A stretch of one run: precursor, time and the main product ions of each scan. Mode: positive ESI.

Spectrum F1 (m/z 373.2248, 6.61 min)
(70.064 | 8) (84.083 | 29) (101.111 | 6) (102.058 | 4) (116.071 | 8) (129.106 | 100) (130.050 | 4) (136.070 | 4) (141.113 | 6) (158.096 | 4) (169.109 | 4) (175.126 | 4) (181.104 | 4) (184.007 | 4) (198.133 | 8) (210.133 | 4) (216.139 | 6) (222.132 | 4) (240.145 | 6) (244.046 | 10) (328.075 | 8) (329.196 | 6)

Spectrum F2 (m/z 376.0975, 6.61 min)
(76.033 | 19) (84.082 | 56) (86.098 | 100) (101.104 | 19) (109.877 | 19) (113.970 | 19) (123.058 | 19) (129.103 | 74) (130.039 | 19) (142.076 | 19) (151.052 | 74) (152.036 | 37) (157.040 | 19) (164.102 | 37) (170.143 | 19) (174.027 | 19) (175.123 | 19) (194.859 | 19) (198.141 | 19) (245.083 | 37) (255.046 | 37) (276.168 | 37)

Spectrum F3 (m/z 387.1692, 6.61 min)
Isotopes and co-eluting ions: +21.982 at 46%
(70.070 | 4) (86.099 | 8) (125.002 | 6) (136.070 | 4) (184.080 | 100) (272.124 | 4) (328.032 | 6) (346.045 | 4)

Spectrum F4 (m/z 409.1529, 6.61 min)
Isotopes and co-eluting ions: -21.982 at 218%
(46.065 | 6) (70.064 | 12) (71.071 | 6) (86.100 | 18) (98.010 | 6) (103.138 | 12) (125.008 | 6) (130.145 | 6) (136.049 | 6) (143.034 | 6) (146.983 | 90) (147.109 | 12) (165.004 | 6) (171.094 | 6) (183.000 | 6) (184.078 | 24) (189.957 | 6) (226.075 | 100) (254.126 | 12) (265.122 | 12) (278.061 | 12) (368.035 | 18)

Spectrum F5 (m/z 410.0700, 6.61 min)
(69.083 | 6) (70.069 | 6) (81.038 | 18) (86.102 | 12) (98.913 | 6) (136.066 | 100) (146.989 | 6) (162.026 | 6) (184.080 | 6) (215.971 | 6) (226.073 | 12) (227.086 | 12) (233.213 | 6) (256.300 | 6) (270.959 | 6) (286.022 | 6) (288.024 | 6) (294.003 | 6) (314.095 | 6) (322.393 | 6) (330.084 | 6) (351.116 | 6)

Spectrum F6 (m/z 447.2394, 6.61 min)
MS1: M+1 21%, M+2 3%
(70.067 | 2) (102.058 | 4) (112.094 | 3) (115.089 | 2) (116.073 | 5) (126.058 | 3) (144.073 | 2) (149.027 | 2) (154.069 | 3) (158.098 | 3) (175.126 | 17) (227.109 | 2) (255.111 | 7) (269.137 | 8) (270.115 | 2) (287.149 | 7) (332.174 | 5) (385.200 | 2) (403.205 | 4) (411.210 | 4) (429.224 | 5) (447.237 | 100)

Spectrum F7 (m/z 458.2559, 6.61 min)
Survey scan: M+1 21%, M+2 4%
(70.066 | 3) (112.088 | 3) (115.088 | 3) (116.073 | 7) (130.056 | 3) (172.112 | 3) (175.121 | 3) (187.076 | 3) (197.108 | 16) (255.153 | 3) (269.132 | 3) (272.182 | 3) (308.143 | 3) (312.175 | 3) (315.189 | 4) (326.146 | 3) (343.190 | 17) (361.197 | 15) (422.238 | 3) (440.238 | 5) (447.237 | 11) (458.250 | 100)

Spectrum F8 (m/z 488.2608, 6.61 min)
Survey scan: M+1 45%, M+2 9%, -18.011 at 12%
(130.050 | 5) (140.027 | 5) (141.108 | 16) (148.068 | 5) (168.076 | 5) (169.105 | 16) (173.092 | 16) (175.125 | 22) (197.110 | 11) (240.145 | 27) (302.146 | 11) (323.178 | 11) (332.135 | 11) (341.196 | 16) (343.180 | 16) (361.200 | 11) (373.173 | 11) (391.197 | 16) (458.253 | 78) (470.250 | 16) (471.866 | 11) (488.263 | 100)

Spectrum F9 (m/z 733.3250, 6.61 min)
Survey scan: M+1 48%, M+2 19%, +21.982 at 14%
(184.074 | 5) (488.250 | 10) (635.335 | 100) (733.322 | 52)

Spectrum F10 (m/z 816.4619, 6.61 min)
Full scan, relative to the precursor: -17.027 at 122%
(70.067 | 16) (113.028 | 16) (150.815 | 16) (169.141 | 16) (173.109 | 16) (215.076 | 16) (224.253 | 16) (257.841 | 16) (273.819 | 16) (281.104 | 16) (285.734 | 16) (297.849 | 16) (332.174 | 16) (340.703 | 16) (362.395 | 16) (374.871 | 32) (398.800 | 16) (411.059 | 16) (412.397 | 16) (425.403 | 16) (635.342 | 100) (733.333 | 64)

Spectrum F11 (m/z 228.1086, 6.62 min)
(56.050 | 10) (69.056 | 5) (74.092 | 5) (80.036 | 5) (81.045 | 16) (83.060 | 16) (84.065 | 5) (93.055 | 5) (94.052 | 10) (95.065 | 16) (96.048 | 5) (98.004 | 5) (99.045 | 5) (110.073 | 100) (111.075 | 89) (113.865 | 5) (122.067 | 5) (123.078 | 16) (136.095 | 21) (157.080 | 16) (164.086 | 16) (165.094 | 10)

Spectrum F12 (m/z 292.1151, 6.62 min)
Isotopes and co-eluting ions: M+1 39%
(60.045 | 100) (80.051 | 50) (84.083 | 100) (85.036 | 50) (87.042 | 50) (89.862 | 50) (92.098 | 50) (93.064 | 50) (96.048 | 50) (97.030 | 50) (99.063 | 50) (102.055 | 50) (103.038 | 50) (108.051 | 100) (110.076 | 50) (111.086 | 50) (118.900 | 50) (121.035 | 50) (123.052 | 50) (156.080 | 100) (184.184 | 100) (223.984 | 100)

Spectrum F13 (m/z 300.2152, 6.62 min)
(45.034 | 9) (58.069 | 9) (67.065 | 9) (70.067 | 100) (86.038 | 9) (89.066 | 9) (95.052 | 9) (97.077 | 9) (109.067 | 9) (110.075 | 18) (112.100 | 27) (114.104 | 9) (127.118 | 9) (128.113 | 9) (140.123 | 9) (144.111 | 9) (158.019 | 9) (163.913 | 9) (168.105 | 9) (196.109 | 18) (203.110 | 27) (241.161 | 63)

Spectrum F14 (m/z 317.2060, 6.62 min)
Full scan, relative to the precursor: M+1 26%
(46.065 | 14) (70.064 | 41) (72.082 | 27) (99.085 | 14) (100.057 | 14) (109.914 | 14) (112.092 | 14) (113.052 | 14) (114.105 | 14) (115.089 | 27) (116.077 | 41) (119.095 | 27) (120.086 | 27) (132.084 | 14) (140.123 | 14) (147.088 | 100) (158.095 | 41) (169.110 | 14) (174.916 | 14) (175.123 | 27) (203.158 | 27) (243.861 | 27)

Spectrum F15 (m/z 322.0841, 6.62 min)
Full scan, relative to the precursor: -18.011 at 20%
(44.050 | 18) (56.051 | 35) (70.071 | 18) (76.006 | 18) (78.989 | 18) (84.046 | 100) (85.058 | 18) (90.041 | 18) (98.060 | 18) (101.014 | 18) (102.058 | 18) (108.866 | 18) (109.083 | 18) (130.056 | 70) (147.081 | 35) (155.091 | 35) (175.028 | 35) (176.007 | 35) (181.077 | 35) (193.041 | 35) (259.047 | 35) (305.197 | 35)

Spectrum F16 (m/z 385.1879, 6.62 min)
(70.068 | 43) (81.026 | 4) (88.021 | 15) (97.033 | 4) (99.046 | 7) (110.081 | 4) (116.071 | 26) (127.092 | 7) (134.029 | 77) (136.064 | 100) (138.028 | 4) (155.080 | 11) (166.056 | 4) (171.081 | 4) (196.068 | 4) (198.131 | 11) (208.063 | 4) (213.094 | 7) (231.106 | 15) (270.118 | 44) (298.104 | 11) (385.183 | 15)

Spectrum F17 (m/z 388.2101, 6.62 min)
(57.071 | 39) (70.069 | 24) (71.087 | 32) (87.055 | 39) (100.040 | 16) (101.068 | 16) (111.046 | 32) (115.092 | 32) (129.058 | 72) (130.105 | 16) (134.031 | 16) (158.096 | 24) (175.125 | 39) (184.080 | 24) (185.084 | 39) (194.099 | 16) (213.092 | 24) (255.120 | 39) (270.122 | 32) (272.142 | 32) (289.175 | 24) (388.212 | 100)

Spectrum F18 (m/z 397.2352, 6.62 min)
(70.066 | 5) (97.029 | 5) (100.077 | 100) (110.075 | 19) (123.843 | 5) (129.103 | 5) (136.067 | 14) (147.088 | 5) (155.098 | 5) (156.081 | 10) (173.127 | 5) (175.119 | 5) (195.126 | 5) (209.110 | 5) (213.073 | 5) (214.092 | 5) (223.132 | 5) (250.092 | 14) (251.120 | 10) (269.142 | 10) (298.107 | 10) (397.236 | 14)

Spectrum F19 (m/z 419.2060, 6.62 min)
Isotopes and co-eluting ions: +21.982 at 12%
(57.071 | 8) (70.066 | 12) (71.087 | 16) (84.047 | 8) (85.104 | 8) (100.075 | 8) (112.088 | 12) (113.075 | 8) (115.088 | 8) (129.108 | 8) (149.024 | 12) (158.098 | 16) (171.116 | 8) (175.119 | 42) (184.081 | 8) (227.078 | 12) (244.094 | 8) (255.122 | 8) (273.126 | 20) (291.130 | 8) (322.136 | 8) (419.209 | 100)

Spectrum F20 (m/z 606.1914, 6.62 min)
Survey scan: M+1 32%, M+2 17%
(130.050 | 6) (171.077 | 16) (175.125 | 3) (183.002 | 3) (245.077 | 3) (260.087 | 3) (275.172 | 3) (306.741 | 3) (324.043 | 3) (389.240 | 3) (391.314 | 3) (399.087 | 6) (401.184 | 3) (419.211 | 10) (423.302 | 3) (427.066 | 3) (436.102 | 6) (481.994 | 3) (486.091 | 3) (492.579 | 3) (502.129 | 6) (606.194 | 100)

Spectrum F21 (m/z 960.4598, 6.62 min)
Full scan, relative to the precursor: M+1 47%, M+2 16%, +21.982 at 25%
(204.092 | 16) (292.117 | 5) (304.201 | 15) (366.158 | 9) (507.291 | 100) (657.275 | 19) (669.345 | 20) (960.464 | 26)

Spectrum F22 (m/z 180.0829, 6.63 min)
(40.979 | 25) (43.069 | 21) (45.034 | 50) (45.981 | 21) (48.054 | 21) (52.906 | 21) (56.965 | 100) (57.071 | 25) (62.935 | 25) (68.052 | 25) (78.951 | 25) (84.090 | 25) (85.956 | 25) (88.081 | 50) (89.062 | 25) (97.033 | 25) (120.085 | 25) (129.039 | 21) (129.896 | 21) (134.101 | 25) (135.095 | 25) (137.089 | 25)

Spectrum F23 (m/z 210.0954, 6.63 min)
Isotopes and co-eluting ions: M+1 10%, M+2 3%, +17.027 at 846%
(56.051 | 17) (59.052 | 67) (70.069 | 17) (83.059 | 17) (87.118 | 17) (88.075 | 50) (95.067 | 17) (106.083 | 17) (110.076 | 100) (128.156 | 14) (129.895 | 14) (138.085 | 17) (144.155 | 14) (144.949 | 14) (146.074 | 17) (146.995 | 14) (147.971 | 14) (148.113 | 14) (151.128 | 14) (179.135 | 17) (192.109 | 17) (210.093 | 17)

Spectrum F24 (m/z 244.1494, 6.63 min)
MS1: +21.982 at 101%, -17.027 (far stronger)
(55.056 | 15) (56.052 | 15) (68.052 | 15) (70.067 | 77) (81.029 | 15) (84.083 | 77) (85.931 | 15) (86.085 | 15) (88.031 | 15) (98.064 | 15) (101.010 | 31) (110.072 | 15) (112.056 | 15) (113.100 | 15) (114.059 | 15) (121.100 | 15) (123.074 | 15) (125.076 | 15) (155.088 | 31) (157.103 | 61) (168.072 | 31) (185.095 | 100)

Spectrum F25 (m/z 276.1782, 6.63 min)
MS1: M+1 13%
(44.052 | 6) (56.051 | 3) (60.058 | 10) (70.068 | 100) (71.051 | 8) (74.063 | 6) (84.045 | 6) (88.079 | 6) (95.063 | 3) (98.063 | 3) (100.078 | 3) (102.058 | 5) (110.064 | 3) (112.089 | 24) (115.091 | 9) (116.073 | 13) (130.052 | 5) (140.085 | 5) (158.100 | 11) (175.125 | 32) (259.161 | 5) (276.175 | 8)

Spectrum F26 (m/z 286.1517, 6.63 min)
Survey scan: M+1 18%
(46.065 | 3) (56.051 | 3) (60.058 | 3) (70.066 | 100) (71.045 | 3) (72.083 | 3) (83.059 | 6) (83.882 | 3) (86.064 | 19) (89.904 | 3) (95.067 | 3) (103.041 | 3) (109.104 | 3) (110.082 | 3) (114.060 | 6) (129.070 | 9) (142.058 | 6) (144.175 | 6) (158.093 | 6) (175.125 | 6) (189.094 | 59) (209.009 | 6)

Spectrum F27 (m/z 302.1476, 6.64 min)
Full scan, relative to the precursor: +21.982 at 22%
(70.068 | 100) (86.065 | 4) (110.075 | 4) (127.091 | 10) (134.045 | 4) (141.110 | 6) (143.080 | 4) (155.084 | 4) (169.100 | 4) (199.114 | 4) (231.109 | 4) (245.125 | 6) (285.124 | 4) (294.124 | 4)

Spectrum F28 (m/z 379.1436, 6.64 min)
(70.070 | 40) (74.058 | 40) (84.050 | 40) (104.019 | 100) (104.918 | 20) (109.082 | 20) (120.068 | 20) (127.086 | 20) (129.052 | 20) (130.034 | 20) (135.085 | 20) (147.083 | 20) (150.076 | 20) (159.081 | 20) (171.193 | 20) (179.122 | 20) (180.110 | 20) (201.112 | 20) (204.121 | 20) (214.965 | 20) (233.072 | 40) (304.106 | 80)

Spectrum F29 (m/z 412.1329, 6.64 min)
(69.966 | 11) (76.021 | 11) (84.047 | 11) (86.098 | 11) (104.108 | 71) (116.074 | 11) (125.008 | 11) (129.092 | 11) (130.060 | 23) (136.080 | 11) (142.030 | 11) (162.022 | 23) (168.070 | 11) (184.089 | 23) (216.093 | 100) (218.166 | 23) (234.116 | 34) (245.079 | 23) (258.119 | 34) (291.071 | 23) (315.182 | 34) (395.233 | 23)

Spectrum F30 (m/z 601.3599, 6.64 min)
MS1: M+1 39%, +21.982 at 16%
(70.067 | 15) (82.035 | 8) (104.105 | 8) (107.988 | 8) (116.071 | 8) (140.841 | 8) (148.046 | 8) (169.081 | 8) (195.087 | 8) (205.049 | 8) (213.135 | 23) (282.957 | 8) (310.187 | 23) (325.160 | 8) (327.129 | 8) (341.230 | 8) (345.904 | 8) (372.717 | 8) (380.175 | 8) (397.895 | 8) (407.245 | 87) (601.356 | 100)

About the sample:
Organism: Homo sapiens
Mass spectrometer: ABI Sciex 6600 TripleTOF
Study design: Untargeted metabolomics of MCF-7 breast cancer cells comparing control cells with YEATS4 knockdown cells. The study tests how this histone crotonylation reader affects fatty acid metabolism. Pooled QC samples were also run.
Preparation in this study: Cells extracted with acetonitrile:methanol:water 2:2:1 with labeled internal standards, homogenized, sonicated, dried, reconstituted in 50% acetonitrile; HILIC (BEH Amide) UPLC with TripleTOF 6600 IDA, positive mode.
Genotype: wild type
Strain: MCF-7
Material: breast cancer cells
Sample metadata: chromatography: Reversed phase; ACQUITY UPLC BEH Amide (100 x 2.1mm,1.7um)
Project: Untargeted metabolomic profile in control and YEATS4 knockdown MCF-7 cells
